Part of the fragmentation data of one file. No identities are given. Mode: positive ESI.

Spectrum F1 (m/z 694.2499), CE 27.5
250.087 5, 278.083 3, 279.089 14, 294.112 100, 319.085 3, 320.092 8, 322.107 10, 323.116 2, 334.107 8, 336.123 17, 484.144 2, 498.158 3, 502.153 3, 516.167 3, 532.196 5, 650.226 4, 678.224 5, 694.250 91

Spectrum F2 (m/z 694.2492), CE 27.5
292.098 2, 320.091 8, 321.099 5, 336.123 100, 694.249 13

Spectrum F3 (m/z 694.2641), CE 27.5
319.082 7, 320.092 7, 323.115 2, 334.108 17, 335.112 8, 336.123 10, 459.167 2, 488.174 4, 618.213 5, 632.233 9, 636.225 7, 648.224 5, 650.241 5, 660.227 8, 664.221 16, 678.231 14, 679.244 2, 694.263 100

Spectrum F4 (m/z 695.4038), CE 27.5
229.074 8, 247.085 6, 251.096 6, 255.090 12, 259.122 9, 269.106 53, 273.102 8, 287.117 22, 321.098 6, 322.072 8, 323.074 10, 331.158 20, 336.123 13, 337.126 12, 349.168 43, 367.179 94, 385.189 23, 695.403 100

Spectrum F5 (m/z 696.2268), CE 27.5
292.097 3, 319.085 1, 320.092 100, 334.107 3, 696.229 27

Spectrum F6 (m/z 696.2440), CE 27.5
292.096 3, 307.084 1, 318.076 1, 319.083 1, 320.092 100, 322.107 5, 334.108 5, 336.122 2, 337.124 2, 338.134 1, 696.248 13

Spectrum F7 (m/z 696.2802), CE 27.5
320.093 6, 322.106 4, 334.106 9, 336.122 7, 458.158 6, 472.177 4, 473.182 5, 620.230 4, 634.246 4, 636.226 4, 646.245 5, 648.224 4, 652.255 4, 662.236 5, 664.254 11, 666.233 12, 680.249 10, 696.281 100

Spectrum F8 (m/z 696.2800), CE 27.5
306.078 6, 319.086 5, 320.092 24, 322.106 5, 334.107 12, 335.114 14, 336.124 17, 337.128 8, 338.136 5, 488.175 8, 528.203 5, 632.227 7, 634.242 5, 638.239 6, 650.236 15, 666.229 9, 680.250 12, 696.282 100

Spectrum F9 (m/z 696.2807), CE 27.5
320.091 10, 321.095 7, 322.104 5, 334.109 4, 335.115 4, 336.122 26, 337.126 29, 338.130 19, 474.159 4, 488.172 4, 528.203 4, 634.241 4, 652.257 4, 662.237 5, 664.254 11, 666.233 14, 680.249 10, 696.280 100

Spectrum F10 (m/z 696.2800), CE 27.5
306.078 6, 319.086 5, 320.092 24, 322.106 5, 334.107 12, 335.114 14, 336.124 17, 337.128 8, 338.136 5, 488.175 8, 528.203 5, 632.227 7, 634.242 5, 638.239 6, 650.236 15, 666.229 9, 680.250 12, 696.282 100

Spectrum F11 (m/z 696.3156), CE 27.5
58.066 45, 151.075 14, 161.060 2, 209.095 2, 249.091 2, 277.086 20, 294.089 20, 309.112 50, 311.127 5, 318.076 2, 319.084 2, 320.093 9, 334.107 11, 336.122 10, 662.216 2, 664.246 2, 680.240 2, 696.321 100

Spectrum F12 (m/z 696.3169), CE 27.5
58.066 41, 151.076 15, 181.086 9, 199.075 6, 205.086 7, 257.096 9, 260.084 9, 275.106 30, 288.077 12, 303.101 43, 305.117 5, 319.084 6, 320.093 6, 321.115 6, 334.107 12, 336.132 11, 367.154 18, 696.319 100

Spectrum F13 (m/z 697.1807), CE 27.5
290.045 7, 318.040 5, 334.074 1, 336.050 1, 466.094 1, 482.123 8, 494.089 1, 611.145 2, 621.130 3, 623.124 3, 624.120 5, 638.131 3, 639.140 12, 652.107 2, 653.153 1, 667.135 20, 682.149 6, 697.181 100

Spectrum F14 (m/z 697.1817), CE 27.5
319.085 2, 320.092 2, 334.073 4, 334.108 8, 335.074 4, 335.112 2, 350.098 4, 580.129 9, 593.128 2, 594.144 6, 605.135 6, 608.121 16, 621.127 2, 622.140 6, 623.145 65, 637.161 7, 638.168 31, 697.180 100

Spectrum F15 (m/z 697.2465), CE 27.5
58.066 15, 136.052 11, 151.075 62, 160.052 18, 161.060 8, 175.075 57, 199.075 23, 274.100 8, 277.121 7, 291.102 9, 299.074 8, 305.117 15, 306.125 26, 309.110 13, 310.116 9, 334.107 11, 337.144 11, 697.237 100

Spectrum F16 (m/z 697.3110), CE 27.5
58.066 36, 237.090 5, 265.086 38, 282.089 8, 284.103 1, 297.112 47, 299.128 6, 311.128 1, 341.125 1, 342.170 100, 356.148 2

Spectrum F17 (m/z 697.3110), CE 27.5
58.066 36, 237.090 5, 265.086 38, 282.089 8, 284.103 1, 297.112 47, 299.128 6, 311.128 1, 341.125 1, 342.170 100, 356.148 2

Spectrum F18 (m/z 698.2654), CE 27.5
58.066 100, 88.077 9, 205.065 5, 261.055 5, 263.070 12, 265.086 6, 267.065 17, 279.065 5, 293.079 7, 296.128 23, 306.112 8, 307.120 15, 323.116 8, 324.122 12, 338.139 25, 356.150 9, 486.176 13, 698.267 13

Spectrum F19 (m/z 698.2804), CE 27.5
292.096 4, 320.091 8, 321.099 15, 336.123 100, 698.282 33

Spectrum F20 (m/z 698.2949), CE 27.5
58.066 39, 265.086 4, 279.066 7, 280.109 5, 291.101 5, 292.073 26, 294.114 8, 307.096 14, 319.084 10, 320.089 4, 334.108 14, 335.111 3, 336.121 4, 445.165 32, 473.160 20, 474.165 2, 518.217 3, 698.298 100

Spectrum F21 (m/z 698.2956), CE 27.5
58.066 26, 137.060 7, 252.080 4, 263.071 6, 281.081 60, 296.104 73, 308.093 2, 319.085 4, 320.093 4, 322.108 3, 323.114 6, 324.122 9, 334.107 9, 336.125 5, 338.139 19, 339.145 7, 340.154 12, 698.297 100

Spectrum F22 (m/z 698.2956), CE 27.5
58.066 26, 137.060 7, 252.080 4, 263.071 6, 281.081 60, 296.104 73, 308.093 2, 319.085 4, 320.093 4, 322.108 3, 323.114 6, 324.122 9, 334.107 9, 336.125 5, 338.139 19, 339.145 7, 340.154 12, 698.297 100

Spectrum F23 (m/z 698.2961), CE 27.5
58.066 39, 137.060 3, 265.087 5, 279.066 8, 280.112 4, 291.102 4, 292.073 25, 294.089 4, 306.090 4, 307.096 13, 319.084 5, 320.093 5, 334.107 12, 336.124 3, 445.164 26, 473.158 16, 516.207 3, 698.298 100

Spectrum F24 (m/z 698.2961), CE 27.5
58.066 39, 137.060 3, 265.087 5, 279.066 8, 280.112 4, 291.102 4, 292.073 25, 294.089 4, 306.090 4, 307.096 13, 319.084 5, 320.093 5, 334.107 12, 336.124 3, 445.164 26, 473.158 16, 516.207 3, 698.298 100

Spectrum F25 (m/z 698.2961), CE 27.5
58.066 39, 137.060 3, 265.087 5, 279.066 8, 280.112 4, 291.102 4, 292.073 25, 294.089 4, 306.090 4, 307.096 13, 319.084 5, 320.093 5, 334.107 12, 336.124 3, 445.164 26, 473.158 16, 516.207 3, 698.298 100

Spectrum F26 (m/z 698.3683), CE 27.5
292.098 2, 301.723 1, 320.092 100, 332.326 1, 435.884 1, 519.844 1, 520.730 1, 698.366 18

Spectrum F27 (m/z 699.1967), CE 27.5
306.078 3, 320.091 3, 334.109 3, 335.079 4, 505.143 3, 526.153 3, 533.133 4, 597.159 5, 610.137 2, 612.155 3, 625.162 13, 640.181 5, 641.158 9, 655.171 17, 669.151 6, 670.195 4, 671.202 13, 699.197 100

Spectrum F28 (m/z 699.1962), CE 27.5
318.041 3, 438.095 1, 468.110 1, 598.135 1, 609.127 1, 610.134 2, 611.132 1, 613.164 2, 623.145 3, 626.133 4, 639.143 1, 640.148 3, 641.153 19, 651.142 1, 654.126 1, 669.149 39, 684.176 7, 699.197 100

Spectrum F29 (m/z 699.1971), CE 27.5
318.076 6, 319.084 5, 320.091 30, 334.107 9, 335.114 6, 364.083 3, 452.113 3, 468.146 1, 493.120 1, 597.164 3, 607.149 2, 609.152 1, 610.143 2, 625.158 4, 639.174 9, 655.204 4, 669.148 3, 699.197 100

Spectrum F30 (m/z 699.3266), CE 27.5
58.066 48, 237.090 4, 253.087 1, 263.070 8, 265.086 34, 279.102 1, 282.088 5, 284.104 1, 285.112 2, 295.096 9, 297.112 44, 299.128 5, 313.108 9, 340.153 3, 342.170 100, 358.165 29, 699.331 1

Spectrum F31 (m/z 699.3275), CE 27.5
58.066 54, 237.091 7, 253.086 3, 263.070 8, 265.086 39, 279.101 1, 281.080 1, 282.088 8, 284.102 1, 285.111 3, 295.096 11, 297.112 47, 299.128 6, 313.107 8, 340.155 2, 342.170 100, 358.165 33, 699.325 3

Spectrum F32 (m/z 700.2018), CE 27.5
319.084 6, 320.090 5, 321.096 3, 334.071 9, 334.109 9, 336.122 3, 480.107 6, 482.122 5, 494.124 4, 496.103 20, 510.117 8, 511.126 13, 526.150 41, 624.151 7, 652.144 3, 654.197 10, 670.153 6, 700.202 100

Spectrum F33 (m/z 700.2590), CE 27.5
292.096 2, 320.092 100, 700.260 24

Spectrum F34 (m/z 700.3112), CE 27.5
58.066 28, 137.060 4, 235.075 2, 252.079 5, 263.071 8, 267.102 3, 280.073 3, 281.081 64, 295.097 4, 296.104 74, 319.084 12, 320.090 2, 334.106 17, 336.122 2, 338.141 1, 506.216 2, 536.229 3, 700.315 100

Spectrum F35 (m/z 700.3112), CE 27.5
58.066 28, 137.060 4, 235.075 2, 252.079 5, 263.071 8, 267.102 3, 280.073 3, 281.081 64, 295.097 4, 296.104 74, 319.084 12, 320.090 2, 334.106 17, 336.122 2, 338.141 1, 506.216 2, 536.229 3, 700.315 100

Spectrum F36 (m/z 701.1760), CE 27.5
147.044 2, 174.055 3, 175.039 9, 207.065 13, 297.220 4, 320.090 2, 336.124 3, 350.104 2, 369.120 1, 523.114 3, 625.125 2, 639.099 1, 643.137 9, 656.106 3, 671.129 34, 685.144 4, 686.152 5, 701.176 100

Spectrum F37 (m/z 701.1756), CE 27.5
154.123 1, 190.049 1, 250.087 3, 264.065 1, 279.089 9, 290.082 1, 292.060 4, 293.069 1, 294.112 53, 318.075 5, 320.056 7, 322.107 18, 331.048 3, 346.069 4, 349.059 8, 364.081 100, 477.141 1, 539.319 16

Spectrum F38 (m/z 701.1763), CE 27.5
163.039 5, 190.050 2, 193.050 46, 306.076 2, 320.092 4, 426.096 4, 438.097 4, 452.112 7, 454.093 7, 466.089 5, 480.106 4, 481.117 4, 482.086 4, 498.118 7, 510.118 7, 512.134 17, 535.114 4, 701.177 100

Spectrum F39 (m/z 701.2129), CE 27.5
190.051 3, 278.082 9, 292.099 3, 319.086 3, 320.092 6, 321.099 9, 322.109 4, 334.109 5, 336.123 4, 338.103 4, 352.118 12, 625.159 3, 641.158 3, 643.171 9, 653.155 4, 657.187 6, 671.165 25, 701.212 100

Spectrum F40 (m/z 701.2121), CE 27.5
172.040 7, 190.050 30, 193.050 8, 320.092 16, 336.086 4, 336.123 4, 380.075 4, 454.128 5, 482.122 6, 493.139 7, 498.158 7, 507.118 4, 643.171 5, 657.189 12, 669.181 4, 671.173 8, 685.182 16, 701.211 100

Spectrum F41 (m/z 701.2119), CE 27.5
278.080 2, 290.081 10, 302.080 4, 304.060 10, 306.076 19, 307.120 3, 318.076 13, 319.084 49, 320.090 4, 321.099 4, 322.107 6, 334.072 5, 334.107 100, 336.124 4, 350.103 3, 364.081 3, 368.113 7, 701.212 28

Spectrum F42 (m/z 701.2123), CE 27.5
193.050 7, 426.132 1, 449.118 1, 450.123 3, 454.127 6, 477.111 1, 480.148 1, 482.126 7, 483.133 3, 492.134 1, 493.140 8, 498.155 6, 643.172 6, 657.188 12, 669.192 4, 671.167 8, 685.182 16, 701.213 100

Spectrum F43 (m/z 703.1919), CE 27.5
306.113 18, 319.083 17, 320.088 18, 320.128 10, 323.114 6, 334.107 35, 335.110 33, 364.080 5, 453.144 8, 465.144 6, 467.160 19, 479.160 8, 481.138 16, 495.156 25, 511.188 15, 523.231 8, 643.173 7, 703.189 100

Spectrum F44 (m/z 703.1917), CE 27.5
306.074 3, 320.090 27, 321.094 5, 322.105 5, 323.118 3, 334.106 14, 335.111 5, 336.122 18, 337.129 10, 338.135 11, 339.120 3, 352.115 3, 354.095 6, 364.080 5, 365.086 3, 569.174 4, 611.143 5, 703.196 100

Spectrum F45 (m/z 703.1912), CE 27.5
278.081 2, 293.069 2, 306.040 2, 306.075 14, 318.077 3, 319.084 4, 320.055 7, 320.091 3, 321.063 6, 334.071 25, 334.108 4, 335.078 36, 335.110 2, 336.086 5, 336.123 2, 349.094 6, 350.102 100, 703.193 31

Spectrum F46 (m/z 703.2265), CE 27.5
294.111 11, 306.075 12, 307.084 15, 308.093 10, 319.083 15, 320.091 34, 321.097 13, 322.107 77, 323.115 37, 334.070 17, 334.107 20, 335.111 15, 336.085 7, 336.122 38, 337.130 9, 338.138 69, 349.094 11, 703.229 100

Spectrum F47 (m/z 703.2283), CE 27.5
294.112 15, 304.061 1, 305.064 1, 306.112 4, 308.092 7, 318.077 2, 319.084 6, 320.089 7, 321.098 3, 322.107 20, 323.115 36, 334.108 12, 335.111 11, 336.123 23, 337.130 3, 338.139 100, 703.223 16

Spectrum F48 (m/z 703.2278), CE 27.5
319.084 7, 320.088 7, 321.096 3, 334.107 11, 335.111 12, 336.122 5, 456.145 13, 466.132 3, 470.165 10, 482.160 9, 484.138 18, 498.155 14, 499.164 4, 500.168 6, 514.183 6, 659.202 5, 687.196 5, 703.229 100

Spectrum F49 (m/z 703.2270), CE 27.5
294.112 9, 307.082 8, 308.090 11, 319.081 10, 320.091 18, 321.096 10, 322.106 24, 323.115 30, 334.108 23, 335.078 18, 335.113 18, 336.123 60, 337.129 17, 338.138 47, 352.115 6, 353.120 8, 366.095 11, 703.226 100

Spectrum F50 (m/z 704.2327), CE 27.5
292.097 2, 305.069 2, 308.128 2, 319.082 2, 320.092 52, 321.099 7, 322.106 2, 334.107 7, 335.115 26, 336.123 100, 337.129 2, 338.134 2, 352.154 6, 353.157 6, 704.233 31

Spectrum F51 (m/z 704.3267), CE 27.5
58.066 74, 99.044 6, 167.070 4, 219.101 5, 220.105 3, 237.091 3, 265.086 15, 281.080 17, 282.088 5, 296.104 41, 297.112 13, 317.118 3, 335.129 3, 342.173 4, 349.108 2, 367.153 7, 602.263 3, 704.329 100

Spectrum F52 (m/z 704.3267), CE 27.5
58.066 74, 99.044 6, 167.070 4, 219.101 5, 220.105 3, 237.091 3, 265.086 15, 281.080 17, 282.088 5, 296.104 41, 297.112 13, 317.118 3, 335.129 3, 342.173 4, 349.108 2, 367.153 7, 602.263 3, 704.329 100

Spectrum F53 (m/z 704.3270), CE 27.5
58.066 63, 189.091 5, 190.095 2, 219.101 17, 220.105 9, 221.107 6, 265.086 3, 281.080 19, 282.089 3, 283.097 2, 296.104 58, 317.118 4, 335.130 4, 349.107 4, 367.155 11, 395.149 4, 602.267 3, 704.328 100

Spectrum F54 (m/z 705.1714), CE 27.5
147.044 3, 174.055 17, 176.071 10, 294.075 4, 306.076 6, 322.070 5, 323.077 4, 338.101 11, 515.088 4, 530.106 4, 613.121 5, 627.135 4, 641.119 63, 644.141 6, 656.143 31, 659.163 8, 687.162 35, 705.169 100

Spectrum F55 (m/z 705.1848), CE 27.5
57.012 4, 115.131 4, 120.927 4, 121.090 5, 140.101 4, 328.734 5, 390.888 6, 400.690 5, 549.225 5, 605.646 5, 705.186 100

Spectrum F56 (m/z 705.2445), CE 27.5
58.065 3, 292.061 11, 318.076 1, 319.083 5, 320.055 12, 320.091 5, 321.063 25, 321.096 1, 334.107 10, 335.111 5, 336.086 100, 336.121 6, 337.126 4, 364.081 8, 705.242 48

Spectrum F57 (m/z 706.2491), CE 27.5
152.882 2, 158.884 2, 210.189 2, 290.081 9, 304.059 12, 318.076 17, 319.084 65, 334.107 100, 338.138 4, 392.790 2, 404.698 2, 684.824 2, 703.602 2, 706.250 45

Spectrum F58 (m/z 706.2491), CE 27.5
152.882 2, 158.884 2, 210.189 2, 290.081 9, 304.059 12, 318.076 17, 319.084 65, 334.107 100, 338.138 4, 392.790 2, 404.698 2, 684.824 2, 703.602 2, 706.250 45

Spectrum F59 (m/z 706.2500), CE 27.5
290.080 9, 302.081 2, 304.060 8, 318.075 12, 319.083 54, 320.088 4, 321.090 4, 322.093 3, 334.107 100, 335.110 5, 336.114 8, 337.120 6, 338.128 3, 706.246 52

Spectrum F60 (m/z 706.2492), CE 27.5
290.081 9, 294.112 2, 302.083 3, 304.060 9, 318.076 12, 319.084 53, 320.090 1, 323.115 5, 334.107 100, 336.120 2, 337.127 2, 338.138 15, 706.248 44

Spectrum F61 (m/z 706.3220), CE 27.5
290.081 6, 302.081 2, 304.060 5, 318.076 7, 319.084 36, 320.089 4, 321.093 1, 334.107 100, 335.110 6, 336.117 4, 706.319 13

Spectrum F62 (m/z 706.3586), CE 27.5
292.096 2, 320.092 100, 336.125 5, 706.360 33

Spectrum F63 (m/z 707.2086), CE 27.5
143.019 10, 155.019 5, 161.029 7, 173.029 9, 185.029 13, 197.029 4, 203.038 7, 215.040 5, 227.040 4, 245.050 100, 257.049 6, 263.060 12, 275.061 9, 305.072 7, 365.095 17, 425.114 26, 455.124 6, 485.136 6

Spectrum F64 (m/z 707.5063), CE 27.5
128.017 1, 272.820 1, 277.706 1, 307.133 1, 309.203 20, 339.291 2, 707.507 100

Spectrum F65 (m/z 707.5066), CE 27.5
56.046 2, 64.041 2, 97.066 2, 270.102 2, 293.210 4, 338.111 2, 437.288 4, 515.188 2, 553.518 2, 707.506 100

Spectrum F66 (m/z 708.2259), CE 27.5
192.079 6, 308.055 6, 308.092 23, 318.076 8, 319.083 30, 320.091 73, 322.071 14, 322.109 6, 334.107 56, 335.111 8, 336.122 14, 366.098 6, 498.117 23, 513.140 14, 516.128 19, 531.153 27, 546.174 16, 708.230 100

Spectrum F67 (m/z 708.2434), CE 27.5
319.084 9, 320.091 9, 322.107 2, 334.107 14, 335.112 4, 336.122 14, 337.131 2, 338.135 2, 456.144 2, 488.172 7, 646.216 2, 650.200 5, 664.214 6, 674.196 4, 676.215 10, 678.196 17, 692.214 15, 708.242 100

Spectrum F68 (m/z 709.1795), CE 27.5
211.802 1, 225.969 1, 244.027 1, 321.099 1, 328.079 1, 343.103 6, 344.053 50, 358.068 37, 358.119 1, 359.076 39, 374.100 100, 433.331 1, 484.298 1, 698.253 1

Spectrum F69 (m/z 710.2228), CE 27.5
292.097 4, 320.092 100, 334.108 2, 336.123 1

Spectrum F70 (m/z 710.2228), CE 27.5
292.097 4, 320.092 100, 334.108 2, 336.123 1

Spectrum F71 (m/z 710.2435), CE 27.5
182.094 5, 191.071 4, 192.078 13, 210.089 5, 295.083 12, 310.107 31, 320.092 24, 321.100 5, 322.109 5, 324.088 5, 336.123 12, 338.103 11, 366.097 22, 500.129 10, 515.159 12, 533.168 13, 548.193 19, 710.244 100

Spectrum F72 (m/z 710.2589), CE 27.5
167.072 1, 182.095 3, 210.090 3, 290.083 1, 292.097 5, 295.086 4, 310.107 15, 318.077 1, 319.084 7, 320.092 100, 334.108 13, 336.122 8, 338.104 4, 500.137 1, 518.144 10, 533.168 14, 548.191 10, 710.249 44

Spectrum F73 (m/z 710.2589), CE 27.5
167.072 1, 182.095 3, 210.090 3, 290.083 1, 292.097 5, 295.086 4, 310.107 15, 318.077 1, 319.084 7, 320.092 100, 334.108 13, 336.122 8, 338.104 4, 500.137 1, 518.144 10, 533.168 14, 548.191 10, 710.249 44

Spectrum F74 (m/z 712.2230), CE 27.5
334.106 2, 348.123 5, 436.104 1, 452.134 100, 712.223 14

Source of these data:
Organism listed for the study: Coptis chinensis
Acquired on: Q Exactive
Title: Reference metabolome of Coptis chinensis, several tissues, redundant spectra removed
